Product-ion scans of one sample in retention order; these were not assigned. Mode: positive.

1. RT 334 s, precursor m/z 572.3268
peak,mz,Relative intensity %
1,80.0579,43
2,99.1177,32
3,109.0652,29
4,118.0842,27
5,120.9550,72
6,138.9658,27
7,190.9501,34
8,199.0934,28
9,201.1660,31
10,208.9656,30
11,223.1293,27
12,227.1711,40
13,239.1234,25
14,261.1643,25
15,289.1455,100
16,290.1453,55
17,307.1529,28
18,327.1994,26
19,359.1499,31
20,536.2806,44
21,554.3801,30
22,555.3868,28

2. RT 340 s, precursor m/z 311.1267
peak,mz,Relative intensity %
1,124.1238,53
2,142.9411,48
3,169.0643,40
4,173.0553,57
5,175.1353,31
6,246.1429,39
7,249.1900,36
8,253.2166,45
9,270.2467,28
10,293.1162,47
11,309.1972,53
12,311.1245,100

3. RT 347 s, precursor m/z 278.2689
peak,mz,Relative intensity %
1,105.0625,70
2,107.0712,80
3,191.0860,92
4,196.0548,88
5,204.0862,86
6,205.0985,29
7,207.2564,100
8,220.9875,9
9,222.1179,38
10,233.1344,58
11,235.0829,79
12,238.1039,95
13,261.0101,21
14,261.2404,56

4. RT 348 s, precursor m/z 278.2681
peak,mz,Relative intensity %
1,77.0557,70
2,105.0665,70
3,109.1025,60
4,134.0531,45
5,149.0232,79
6,179.0877,73
7,195.9279,8
8,200.2449,29
9,201.0531,89
10,233.1331,32
11,239.1233,82
12,239.9879,73
13,253.0711,47
14,259.1729,64
15,261.1513,49
16,261.2501,100

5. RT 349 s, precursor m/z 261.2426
peak,mz,Relative intensity %
1,78.0026,19
2,93.0696,33
3,101.0068,15
4,107.0832,30
5,125.0966,55
6,135.9540,16
7,153.0898,39
8,155.1568,15
9,173.1284,17
10,189.1125,22
11,199.1370,28
12,200.1380,46
13,217.0423,14
14,217.1422,100
15,218.1477,23
16,218.2712,9
17,226.1803,13
18,243.1145,16
19,243.2323,21
20,245.1716,44
21,246.1779,25
22,253.0236,6

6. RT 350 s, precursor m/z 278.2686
peak,mz,Relative intensity %
1,119.0844,59
2,147.9961,60
3,193.0974,67
4,204.0892,100
5,208.8881,58
6,218.8886,32
7,221.1355,79
8,233.1319,56
9,261.2351,22

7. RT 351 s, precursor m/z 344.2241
peak,mz,Relative intensity %
1,106.0552,50
2,141.0895,58
3,163.0697,65
4,163.1057,58
5,166.1306,46
6,169.1213,42
7,175.0959,52
8,199.0402,45
9,211.1756,42
10,240.2370,56
11,241.2431,44
12,255.2422,69
13,267.2260,43
14,273.2256,45
15,282.2365,58
16,282.2701,51
17,300.1798,70
18,311.1726,64
19,325.2571,50
20,327.1923,100
21,327.9803,45
22,328.1928,46

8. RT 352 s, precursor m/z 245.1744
peak,mz,Relative intensity %
1,98.0577,39
2,107.0833,39
3,107.0976,48
4,125.0949,52
5,126.1005,34
6,143.0989,43
7,149.1300,50
8,154.0988,54
9,171.1021,32
10,181.9402,53
11,199.1353,30
12,201.1349,51
13,217.1386,100
14,218.1416,38
15,219.1473,49
16,243.2882,42
17,245.1770,68

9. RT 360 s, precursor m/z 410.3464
peak,mz,Relative intensity %
1,97.0975,31
2,113.0876,36
3,123.0807,36
4,127.0332,36
5,138.9724,30
6,139.1153,38
7,151.1151,28
8,159.0708,66
9,172.9429,32
10,205.1184,36
11,211.2073,41
12,239.2126,29
13,244.1727,35
14,261.1725,49
15,287.1852,51
16,303.1905,36
17,367.1410,77
18,371.2016,37
19,385.1522,46
20,387.1451,31
21,395.2891,100
22,396.2834,43

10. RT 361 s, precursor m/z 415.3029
peak,mz,Relative intensity %
1,89.0709,19
2,97.0623,17
3,123.1138,15
4,136.1234,16
5,149.0622,9
6,159.0764,15
7,159.1040,19
8,247.1516,15
9,260.2433,18
10,267.2065,25
11,269.1598,19
12,319.2952,16
13,323.0096,11
14,334.2310,12
15,355.1570,13
16,395.3199,14
17,396.2966,27
18,397.2947,12
19,398.2938,13
20,399.1830,13
21,413.3481,14
22,415.3015,100

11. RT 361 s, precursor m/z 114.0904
peak,mz,Relative intensity %
1,111.9890,40
2,114.0911,100

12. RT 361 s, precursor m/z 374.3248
peak,mz,Relative intensity %
1,112.0879,18
2,132.1046,27
3,133.1016,22
4,147.0810,25
5,175.1460,21
6,205.1983,18
7,220.9375,24
8,229.2102,18
9,236.0564,20
10,253.2147,21
11,269.2475,29
12,270.2486,25
13,271.2610,21
14,273.6991,15
15,287.0729,15
16,291.1934,15
17,333.1559,16
18,337.2433,18
19,355.1514,16
20,371.1635,18
21,372.3052,16
22,374.3260,100

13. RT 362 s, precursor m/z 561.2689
peak,mz,Relative intensity %
1,123.0786,4
2,136.1189,4
3,193.1583,4
4,195.0594,5
5,198.0319,4
6,212.9735,5
7,239.0886,6
8,242.9042,4
9,265.1796,4
10,327.2034,4
11,346.2247,4
12,371.2403,4
13,441.3241,11
14,442.3145,4
15,447.2484,4
16,449.8973,4
17,466.4276,4
18,512.3218,4
19,541.3109,4
20,557.2958,4
21,558.1691,5
22,561.2698,100

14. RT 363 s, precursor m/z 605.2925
peak,mz,Relative intensity %
1,102.0645,4
2,177.1088,8
3,230.9984,4
4,234.0175,4
5,243.1489,5
6,265.2119,4
7,305.2017,4
8,329.1407,4
9,349.2643,4
10,351.2249,4
11,399.1791,4
12,435.2314,4
13,473.9839,5
14,485.3423,19
15,485.4303,4
16,486.3426,7
17,505.3219,4
18,526.3475,4
19,561.3435,4
20,603.2969,4
21,603.3946,5
22,605.2936,100

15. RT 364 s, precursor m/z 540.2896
peak,mz,Relative intensity %
1,83.0469,11
2,120.0888,12
3,125.0959,10
4,175.1065,14
5,190.1201,15
6,203.1390,11
7,225.1772,10
8,246.9048,12
9,250.9413,13
10,272.8841,12
11,386.4651,17
12,388.8840,13
13,406.3923,10
14,459.3265,100
15,460.3304,33
16,460.4362,9
17,461.3185,10
18,503.2952,10
19,507.5095,14
20,522.9683,10
21,529.8600,9
22,537.3403,9

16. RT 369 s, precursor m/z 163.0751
peak,mz,Relative intensity %
1,105.0321,49
2,106.0327,45
3,132.0491,44
4,143.9874,45
5,163.0771,100

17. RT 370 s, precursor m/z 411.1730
peak,mz,Relative intensity %
1,99.0406,18
2,132.1035,20
3,133.1043,16
4,135.1233,22
5,140.0643,16
6,219.1269,23
7,225.1503,34
8,241.1474,32
9,243.1634,26
10,261.1735,21
11,279.1890,27
12,287.1898,21
13,305.1942,21
14,307.2646,32
15,313.2873,17
16,329.2041,27
17,331.2183,28
18,342.9218,18
19,349.2237,19
20,393.1722,34
21,394.2021,18
22,411.1705,100

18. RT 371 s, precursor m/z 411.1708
peak,mz,Relative intensity %
1,99.0438,29
2,107.0874,17
3,114.0904,33
4,132.1028,37
5,177.1324,26
6,219.2121,18
7,223.1353,19
8,243.1662,42
9,261.1764,46
10,273.7120,21
11,279.1887,22
12,287.1894,35
13,288.1925,18
14,305.1944,18
15,313.2076,18
16,314.2166,18
17,331.2132,42
18,349.2268,20
19,378.1469,19
20,393.1581,42
21,402.1789,22
22,411.1715,100

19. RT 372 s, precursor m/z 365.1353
peak,mz,Relative intensity %
1,113.1319,41
2,156.1611,34
3,162.0004,36
4,207.1418,28
5,311.2388,28
6,321.1752,29
7,328.2283,11
8,339.1401,33
9,363.3154,50
10,365.1314,100

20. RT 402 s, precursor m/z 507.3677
peak,mz,Relative intensity %
1,97.1003,46
2,133.0850,100
3,144.0732,46
4,177.1111,48
5,199.1298,44
6,206.9589,42
7,228.7979,40
8,243.1531,67
9,254.1362,43
10,257.2387,54
11,261.2028,40
12,265.1372,46
13,300.7206,42
14,301.2650,58
15,335.7671,43
16,406.7567,42
17,414.7613,44
18,417.2584,54
19,433.7393,44
20,498.8572,86
21,499.3538,73
22,501.3233,67

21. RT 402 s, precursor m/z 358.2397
peak,mz,Relative intensity %
1,90.8924,50
2,105.0299,64
3,163.0753,100
4,170.1569,51
5,173.1050,46
6,184.0890,45
7,187.1195,41
8,198.2220,42
9,207.1792,50
10,227.0752,58
11,229.1649,44
12,259.2051,40
13,259.2553,55
14,268.2765,38
15,273.0580,39
16,274.8281,55
17,281.2432,68
18,293.7293,82
19,319.1588,48
20,321.2753,44
21,341.3038,45
22,356.2860,77

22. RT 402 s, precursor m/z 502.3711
peak,mz,Relative intensity %
1,89.0558,44
2,124.0840,45
3,136.0793,48
4,140.0714,41
5,166.0973,40
6,177.1183,100
7,180.1001,50
8,200.1213,40
9,239.1481,45
10,288.9180,39
11,357.7746,42
12,359.2045,59
13,406.2477,57
14,407.3343,46
15,442.2513,42
16,468.6967,40
17,482.3820,53
18,485.3508,41
19,486.3445,50
20,493.1691,42
21,500.3928,66
22,502.3677,50

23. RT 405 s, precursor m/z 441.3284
peak,mz,Relative intensity %
1,102.0685,44
2,111.0757,51
3,133.0862,41
4,140.0663,71
5,141.0847,51
6,144.0994,45
7,146.0989,41
8,177.1076,100
9,191.0393,42
10,210.1253,45
11,221.1383,71
12,232.1326,53
13,252.1738,44
14,283.2090,40
15,348.7180,41
16,351.1982,75
17,383.1851,94
18,384.1625,43
19,417.2231,50
20,425.3017,42
21,433.8122,41
22,434.3148,49

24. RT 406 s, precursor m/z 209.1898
peak,mz,Relative intensity %
1,93.0659,31
2,97.0701,61
3,97.1017,61
4,107.0854,63
5,109.0984,100
6,111.1134,38
7,135.1163,46
8,151.1469,47
9,191.1842,66
10,209.1921,97

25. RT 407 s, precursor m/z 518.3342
peak,mz,Relative intensity %
1,97.0975,27
2,133.0824,42
3,140.0665,30
4,166.0921,32
5,177.1138,26
6,188.1079,33
7,195.1246,29
8,223.1322,29
9,239.1471,51
10,278.1898,28
11,283.2625,26
12,291.1965,30
13,328.7150,30
14,421.3504,100
15,438.3770,98
16,438.4260,27
17,439.3804,65
18,458.3650,31
19,475.1354,28
20,508.3378,28
21,516.3423,28
22,516.3594,26

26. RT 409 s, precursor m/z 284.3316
peak,mz,Relative intensity %
1,125.1136,13
2,141.0871,15
3,153.1625,10
4,163.0777,15
5,177.0928,12
6,193.0918,10
7,237.1784,8
8,247.2389,13
9,261.2414,12
10,265.0886,19
11,265.2513,14
12,266.2551,12
13,268.2602,19
14,284.3293,100

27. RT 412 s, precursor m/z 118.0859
peak,mz,Relative intensity %
1,116.9808,26
2,117.1421,24
3,118.0868,100

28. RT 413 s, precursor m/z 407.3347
peak,mz,Relative intensity %
1,89.0314,25
2,89.0563,45
3,91.0782,35
4,117.0925,31
5,124.0839,42
6,133.0844,67
7,135.1001,34
8,135.1532,24
9,169.1884,32
10,170.2035,36
11,177.1218,32
12,239.1514,26
13,240.1388,25
14,257.2468,26
15,271.1526,31
16,306.1815,27
17,322.1559,37
18,325.2736,59
19,375.2608,28
20,405.3071,39
21,405.3705,24
22,407.3311,100

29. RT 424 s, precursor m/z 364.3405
peak,mz,Relative intensity %
1,89.0576,33
2,132.0856,42
3,144.1328,43
4,151.0928,44
5,151.0983,37
6,151.1080,38
7,151.1810,7
8,152.8526,35
9,165.8872,4
10,198.9614,13
11,219.1473,33
12,228.8880,32
13,263.0920,43
14,291.1252,31
15,297.1700,46
16,317.2083,39
17,321.1861,40
18,343.2197,35
19,344.1890,25
20,347.3203,100
21,348.3209,31
22,362.2744,34

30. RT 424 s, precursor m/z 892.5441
peak,mz,Relative intensity %
1,284.1799,5
2,289.1511,5
3,299.8868,6
4,315.2252,6
5,347.3229,10
6,347.3643,7
7,348.3178,9
8,369.2979,100
9,369.3691,5
10,370.3005,19
11,444.2926,6
12,445.3122,6
13,449.2536,37
14,450.2592,14
15,471.2331,16
16,476.3624,5
17,515.2542,11
18,744.9938,5
19,855.5616,7
20,889.5847,5
21,890.5620,7
22,892.5563,5

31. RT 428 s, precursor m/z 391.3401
peak,mz,Relative intensity %
1,99.1197,27
2,133.0850,100
3,141.1343,23
4,143.9849,16
5,149.0225,55
6,161.1313,35
7,177.1086,36
8,195.1180,73
9,197.2268,25
10,225.0427,27
11,240.0896,26
12,241.2522,50
13,267.2310,47
14,285.2836,25
15,295.2780,33
16,312.2007,29
17,336.2581,30
18,341.8916,52
19,343.2603,29
20,348.3061,40
21,358.3049,45
22,377.3335,74

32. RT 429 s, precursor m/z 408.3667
peak,mz,Relative intensity %
1,102.0524,32
2,128.0738,51
3,177.1113,40
4,195.1191,36
5,231.0163,29
6,283.1956,28
7,303.2182,31
8,321.2289,37
9,328.2538,28
10,329.2378,28
11,333.8492,5
12,347.2570,34
13,349.2305,10
14,350.8782,38
15,362.2479,32
16,367.1756,27
17,377.2081,26
18,389.2758,83
19,391.3404,100
20,392.3657,54

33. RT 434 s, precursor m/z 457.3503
peak,mz,Relative intensity %
1,132.0994,11
2,177.1115,9
3,199.1328,12
4,200.0455,15
5,204.0239,11
6,204.0864,14
7,232.1328,18
8,239.1605,12
9,296.7011,10
10,306.8397,16
11,324.0108,11
12,327.1889,11
13,331.2069,11
14,353.3629,15
15,362.3315,10
16,387.1454,15
17,397.1719,10
18,398.2661,11
19,403.3164,14
20,437.1453,12
21,441.3366,10
22,457.3505,100

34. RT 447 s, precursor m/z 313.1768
peak,mz,Relative intensity %
1,79.0543,16
2,149.0620,20
3,157.8551,5
4,188.1488,2
5,209.0777,18
6,209.1840,17
7,237.1080,18
8,241.8423,12
9,258.1148,7
10,269.1400,13
11,271.2345,11
12,273.1433,13
13,277.2589,14
14,293.1503,11
15,305.8268,18
16,311.1566,14
17,311.1910,29
18,313.1772,100

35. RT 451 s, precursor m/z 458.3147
peak,mz,Relative intensity %
1,101.0608,10
2,109.0971,10
3,132.0803,14
4,133.0860,15
5,146.0942,13
6,149.0962,11
7,151.0972,37
8,155.1743,9
9,179.0932,9
10,193.0864,14
11,214.1442,10
12,240.1483,8
13,273.2717,9
14,287.7199,10
15,304.7087,11
16,331.0585,10
17,351.2212,10
18,361.3309,100
19,362.3359,43
20,362.3958,9
21,378.3566,10
22,456.4064,14

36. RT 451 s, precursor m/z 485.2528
peak,mz,Relative intensity %
1,80.0562,7
2,90.9759,5
3,95.0866,6
4,142.9326,19
5,177.1109,6
6,181.1662,5
7,189.9036,5
8,195.1248,7
9,197.0539,5
10,222.1447,5
11,251.0830,5
12,299.2128,6
13,338.3394,5
14,363.2705,6
15,373.2230,5
16,405.3618,7
17,421.3143,5
18,445.7072,5
19,475.8510,8
20,483.0811,5
21,483.3739,5
22,485.2523,100

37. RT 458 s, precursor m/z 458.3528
peak,mz,Relative intensity %
1,116.8667,10
2,198.1938,12
3,200.9657,12
4,202.1086,10
5,226.2161,8
6,252.8845,15
7,265.2535,7
8,306.3379,8
9,307.3791,9
10,345.2297,10
11,350.2750,8
12,361.3353,11
13,377.2890,9
14,387.8609,8
15,388.1193,10
16,423.3686,8
17,454.8941,9
18,455.3375,8
19,455.4116,7
20,455.9590,7
21,456.2010,9
22,458.3538,100

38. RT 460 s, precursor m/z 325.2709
peak,mz,Relative intensity %
1,105.0237,5
2,107.9675,7
3,109.1025,13
4,135.1208,11
5,141.9171,7
6,149.0960,9
7,165.1608,10
8,205.1952,6
9,209.1494,13
10,223.1678,12
11,263.2403,9
12,277.2058,3
13,279.2318,9
14,307.2119,9
15,307.2746,8
16,310.3033,12
17,311.2915,7
18,325.2697,100

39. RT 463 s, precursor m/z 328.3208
peak,mz,Relative intensity %
1,97.0896,61
2,98.0656,77
3,99.0464,97
4,109.0983,61
5,111.0421,77
6,119.0843,91
7,135.1139,83
8,149.1300,95
9,179.1382,73
10,234.1571,81
11,245.2299,81
12,249.2496,62
13,267.2333,67
14,268.2569,70
15,280.2278,100
16,282.0692,64
17,285.2365,72
18,293.1707,62
19,296.2934,95
20,299.3294,89
21,309.2746,95
22,311.3056,61

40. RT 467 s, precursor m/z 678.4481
peak,mz,Relative intensity %
1,89.0635,16
2,102.0693,25
3,133.0890,17
4,137.0949,17
5,143.0018,20
6,242.9695,15
7,249.1938,16
8,283.1829,16
9,287.1609,17
10,289.1586,15
11,295.6956,16
12,297.2770,22
13,303.2535,17
14,315.2084,15
15,318.0240,15
16,350.2277,20
17,430.8223,17
18,598.4906,100
19,599.4889,22
20,674.7798,17
21,675.4404,25
22,676.4756,16

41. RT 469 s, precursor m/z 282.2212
peak,mz,Relative intensity %
1,82.9473,11
2,95.0846,13
3,134.0957,13
4,135.0286,16
5,147.1172,8
6,150.0200,10
7,151.1128,15
8,157.1193,13
9,168.1894,11
10,209.1900,14
11,210.1313,15
12,211.1439,8
13,211.1728,10
14,225.1831,8
15,243.0839,19
16,259.8939,11
17,263.2440,18
18,282.2224,100

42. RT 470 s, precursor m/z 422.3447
peak,mz,Relative intensity %
1,89.0690,38
2,109.1047,46
3,113.0941,43
4,133.0833,33
5,133.1044,40
6,134.0855,35
7,195.1248,38
8,196.1214,32
9,213.0257,30
10,214.7468,32
11,223.1295,33
12,293.8011,29
13,319.3047,30
14,333.3013,34
15,375.1997,32
16,377.3299,80
17,378.3205,28
18,389.3428,28
19,405.3486,100
20,405.3951,30
21,407.1180,35
22,422.3509,39

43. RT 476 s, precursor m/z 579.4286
peak,mz,Relative intensity %
1,87.0469,50
2,102.0681,55
3,124.0823,46
4,133.0849,80
5,133.1067,48
6,166.0923,55
7,177.1115,78
8,199.1188,48
9,287.1808,66
10,289.1685,59
11,301.2141,55
12,302.2069,68
13,451.8432,58
14,459.7754,47
15,461.2821,58
16,461.7682,47
17,468.8392,46
18,570.9105,79
19,571.4226,99
20,577.4023,47
21,577.8920,49
22,579.4252,100

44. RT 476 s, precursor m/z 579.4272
peak,mz,Relative intensity %
1,89.0582,48
2,102.0665,41
3,134.0878,42
4,146.0942,45
5,179.1092,41
6,200.1721,38
7,221.1351,41
8,228.1881,41
9,229.1500,46
10,242.8979,50
11,269.2446,38
12,301.2128,100
13,342.2706,39
14,344.2558,39
15,358.2563,45
16,406.2640,44
17,413.2901,48
18,429.8607,43
19,450.2730,42
20,561.2399,39
21,575.5287,38
22,577.3806,47

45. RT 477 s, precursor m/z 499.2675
peak,mz,Relative intensity %
1,123.1138,15
2,157.0994,19
3,188.0999,21
4,202.1598,15
5,209.1181,13
6,210.1312,14
7,214.1471,14
8,226.2254,17
9,235.1074,16
10,245.1804,14
11,282.2699,14
12,283.2628,21
13,297.0916,14
14,355.1926,13
15,357.1923,19
16,387.8302,13
17,415.0904,16
18,419.3661,13
19,462.3834,15
20,464.3561,15
21,481.4266,21
22,499.2620,100

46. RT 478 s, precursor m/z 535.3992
peak,mz,Relative intensity %
1,89.0597,100
2,113.0560,46
3,133.0818,74
4,133.1112,52
5,146.0966,42
6,163.1082,50
7,177.1193,57
8,232.1297,57
9,298.6765,43
10,342.7782,43
11,375.7618,55
12,377.2314,51
13,414.7622,43
14,416.2777,43
15,417.2396,50
16,443.2637,44
17,448.3971,47
18,527.3798,88
19,528.3735,63
20,530.3632,64
21,532.3473,46
22,535.4029,73

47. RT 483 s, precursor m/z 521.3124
peak,mz,Relative intensity %
1,145.0940,8
2,177.1094,17
3,192.9455,9
4,195.1248,10
5,247.1454,9
6,283.2260,9
7,309.2762,20
8,310.2821,13
9,328.9388,13
10,380.2725,9
11,401.2590,8
12,401.3028,9
13,419.3784,8
14,421.3755,14
15,441.3537,100
16,441.4328,9
17,442.3591,29
18,442.4219,9
19,499.1650,8
20,503.4066,13
21,507.4196,14
22,519.3745,15

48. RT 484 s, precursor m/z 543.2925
peak,mz,Relative intensity %
1,133.0882,3
2,142.9373,3
3,148.1146,3
4,246.1493,4
5,253.1313,3
6,257.2437,4
7,268.2407,4
8,277.1002,3
9,286.2918,3
10,373.2437,3
11,374.0067,3
12,375.2841,3
13,417.2354,3
14,418.0236,3
15,419.3172,3
16,423.3506,3
17,427.1528,3
18,440.3319,3
19,463.3980,6
20,493.9729,3
21,540.4052,3
22,543.2933,100

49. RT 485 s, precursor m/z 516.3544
peak,mz,Relative intensity %
1,133.0847,19
2,165.0153,15
3,195.1226,20
4,196.1201,15
5,225.1501,22
6,243.8436,24
7,273.1631,24
8,283.2218,18
9,351.2880,15
10,363.7744,17
11,419.3728,100
12,420.3767,56
13,436.3993,44
14,437.4776,17
15,450.8545,17
16,478.3953,15
17,481.3478,21
18,498.4499,21
19,500.3646,15
20,504.8837,15
21,506.7928,25
22,513.3432,16

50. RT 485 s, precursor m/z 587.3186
peak,mz,Relative intensity %
1,131.0436,8
2,140.0972,10
3,177.1299,9
4,184.8855,8
5,225.2188,11
6,244.8504,8
7,271.2510,11
8,280.2627,9
9,298.2743,9
10,312.2499,12
11,313.2520,12
12,330.2679,12
13,507.3626,11
14,532.4678,10
15,544.3810,8
16,550.4783,22
17,551.4792,8
18,568.4858,30
19,569.4916,19
20,570.4910,17
21,573.5033,8
22,587.3215,100

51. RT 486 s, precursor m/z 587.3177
peak,mz,Relative intensity %
1,121.0776,7
2,122.0573,6
3,144.1115,6
4,213.1358,6
5,225.2278,7
6,239.0804,6
7,262.2595,6
8,271.9980,7
9,281.2754,8
10,294.8855,7
11,312.2547,7
12,315.2244,7
13,378.3211,6
14,395.3079,7
15,398.7619,6
16,467.3830,9
17,551.4798,8
18,568.4946,13
19,569.4974,7
20,570.4928,7
21,576.8312,7
22,587.3212,100

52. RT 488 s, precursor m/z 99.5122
peak,mz,Relative intensity %
1,83.9679,9
2,97.0075,100

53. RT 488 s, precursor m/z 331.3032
peak,mz,Relative intensity %
1,75.0431,36
2,89.0615,34
3,97.0995,31
4,117.0751,32
5,131.0892,33
6,149.0583,56
7,150.0735,26
8,156.0869,34
9,189.1647,34
10,236.8878,24
11,251.1869,24
12,273.2618,14
13,281.1921,14
14,284.8206,23
15,313.2451,16
16,313.2943,18
17,329.2056,24
18,331.3024,100

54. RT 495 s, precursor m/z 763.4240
peak,mz,Relative intensity %
1,117.0927,21
2,223.1237,21
3,237.0593,19
4,299.2027,19
5,309.1179,23
6,309.2751,19
7,310.8328,25
8,325.0996,17
9,328.7335,30
10,388.2807,21
11,411.3124,21
12,424.3148,18
13,426.3771,21
14,643.4720,20
15,644.4829,28
16,663.4857,17
17,663.5195,18
18,694.2669,19
19,735.0016,21
20,759.4157,19
21,760.5910,24
22,763.4218,100

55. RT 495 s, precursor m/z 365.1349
peak,mz,Relative intensity %
1,90.9721,36
2,149.0259,32
3,162.0514,16
4,162.8977,24
5,184.8839,67
6,184.9128,41
7,210.8841,28
8,251.1272,29
9,298.8804,41
10,363.2177,18
11,363.2869,27
12,365.1367,100

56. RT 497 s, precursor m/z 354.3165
peak,mz,Relative intensity %
1,77.0087,40
2,80.0562,36
3,82.9455,41
4,87.0450,42
5,89.0446,45
6,90.9759,47
7,97.0643,40
8,111.0611,33
9,117.0712,52
10,147.0786,49
11,185.0073,50
12,213.1359,31
13,216.2438,43
14,216.9225,67
15,307.2646,36
16,313.2943,43
17,331.3035,100
18,331.3299,48
19,332.3040,50
20,336.3021,37
21,352.1382,33
22,354.3188,43

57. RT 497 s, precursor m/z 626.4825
peak,mz,Relative intensity %
1,90.9853,25
2,129.0939,32
3,135.0447,35
4,136.1188,34
5,141.1557,32
6,233.0726,27
7,268.9315,31
8,284.2706,37
9,297.2749,39
10,299.2093,30
11,352.9593,37
12,393.3539,28
13,445.8750,25
14,538.4420,37
15,550.0452,23
16,581.4621,34
17,582.7667,38
18,583.0931,37
19,609.5507,31
20,624.2516,48
21,624.4552,25
22,626.4854,100

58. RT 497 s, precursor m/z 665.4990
peak,mz,Relative intensity %
1,108.0865,50
2,117.0906,92
3,137.1039,52
4,175.1349,71
5,195.1497,50
6,215.1418,58
7,216.1765,54
8,233.1756,46
9,244.1666,45
10,262.1971,41
11,262.7119,42
12,299.7339,48
13,302.2043,41
14,324.1001,45
15,329.2488,62
16,332.8114,47
17,357.7652,47
18,367.2681,41
19,407.2983,42
20,505.3309,64
21,515.3721,58
22,656.9794,100

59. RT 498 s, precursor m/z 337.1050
peak,mz,Relative intensity %
1,100.0740,19
2,139.1506,13
3,155.0133,13
4,196.2064,10
5,203.0369,21
6,237.0775,17
7,239.0958,19
8,257.2438,16
9,268.7392,16
10,300.8104,9
11,319.2832,12
12,337.1069,100

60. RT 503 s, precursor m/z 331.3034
peak,mz,Relative intensity %
1,80.0207,42
2,91.0536,47
3,111.1177,60
4,113.0793,39
5,117.0712,42
6,133.1732,35
7,139.1506,35
8,147.0835,46
9,149.0584,37
10,149.0986,37
11,153.0298,41
12,162.9078,39
13,183.1114,38
14,187.1224,44
15,201.1295,34
16,207.1250,35
17,255.2233,46
18,281.1855,36
19,295.1895,40
20,298.3435,39
21,313.2889,34
22,331.2998,100

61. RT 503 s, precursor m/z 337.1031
peak,mz,Relative intensity %
1,96.9096,3
2,121.0973,36
3,135.1141,23
4,149.1326,26
5,151.1470,24
6,163.1083,18
7,165.1253,31
8,195.1443,26
9,198.8664,18
10,203.0653,23
11,217.2038,34
12,225.8728,28
13,237.1021,26
14,275.2767,23
15,294.9198,33
16,308.8661,24
17,319.2869,19
18,321.2614,18
19,334.1620,16
20,335.3077,19
21,337.1047,100

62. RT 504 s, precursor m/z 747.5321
peak,mz,Relative intensity %
1,89.0597,20
2,114.1365,18
3,124.0770,26
4,133.0848,23
5,155.0974,23
6,177.1148,42
7,201.1039,22
8,223.1501,21
9,311.2075,18
10,311.2899,39
11,333.7911,23
12,341.3441,20
13,402.8330,19
14,535.4337,19
15,640.6436,19
16,661.3778,27
17,708.4486,21
18,739.5223,20
19,742.0086,18
20,744.5134,18
21,745.5041,33
22,747.5279,100

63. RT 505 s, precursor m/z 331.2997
peak,mz,Relative intensity %
1,99.8911,36
2,119.0908,31
3,130.8252,51
4,149.0602,100
5,173.1285,46
6,186.1391,68
7,187.1167,40
8,189.1618,49
9,200.8587,46
10,202.9490,44
11,205.1212,41
12,215.1779,63
13,227.2070,42
14,233.1574,37
15,235.1834,33
16,261.0453,50
17,291.2474,47
18,295.2439,44
19,298.7726,68
20,313.2498,32
21,313.3011,32
22,314.3012,37

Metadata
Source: Homo sapiens
MS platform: maXis
Run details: treatment: personal products resumed; material: skin swab, Face; method: C18 positive ESI, maXis Q-TOF; clinical group: healthy; time: week 9
Title: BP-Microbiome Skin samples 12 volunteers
